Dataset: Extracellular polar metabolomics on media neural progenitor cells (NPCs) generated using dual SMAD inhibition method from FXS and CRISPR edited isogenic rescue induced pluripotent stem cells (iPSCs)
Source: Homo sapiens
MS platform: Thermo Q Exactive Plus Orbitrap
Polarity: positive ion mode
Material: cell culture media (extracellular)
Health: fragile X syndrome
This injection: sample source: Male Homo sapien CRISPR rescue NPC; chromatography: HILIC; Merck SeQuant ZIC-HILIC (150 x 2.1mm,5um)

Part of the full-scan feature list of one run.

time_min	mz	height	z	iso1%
0.29	73.077	8.4e5	-	-
0.44	98.072	7.3e5	-	-
0.51	127.123	3.5e6	-	-
0.53	88.076	4.5e6	-	-
0.56	104.071	1.1e6	-	-
0.72	88.076	4.5e6	-	-
0.72	104.071	1.1e6	-	-
0.72	201.123	8.7e5	-	-
0.72	138.066	7.4e5	-	-
0.72	139.050	5.8e5	-	-
0.72	215.102	4.9e5	-	-
0.84	130.159	1.4e7	1	0
0.84	131.162	1.3e6	1	4
0.84	104.071	1.2e6	-	-
1.28	88.076	4.7e6	-	-
1.49	74.097	3.1e6	-	-
1.49	104.107	3.1e6	-	-
1.49	125.071	2.8e6	-	-
1.49	237.196	1.1e6	1	14
1.52	127.123	3.6e6	-	-
1.54	88.076	4.8e6	-	-
1.64	104.071	1.4e6	-	-
1.76	74.097	2.6e6	-	-
1.90	620.437	9.9e5	1	33
1.90	664.463	7.5e5	1	41
1.90	708.489	5.5e5	1	33
1.93	449.312	8.3e6	1	26
1.93	393.286	5.6e6	1	22
1.93	376.259	3.7e6	1	22
1.93	576.411	1.0e6	1	34
1.93	336.228	9.9e5	1	20
1.93	532.384	9.3e5	1	30
1.93	488.358	7.8e5	1	29
1.93	471.294	7.6e5	1	25
1.93	444.332	5.9e5	1	27
1.95	415.211	7.4e5	1	26
1.97	432.238	7.9e5	1	25
2.00	387.180	3.1e6	1	23
2.00	404.207	1.1e6	1	26
2.00	105.070	5.4e5	-	-
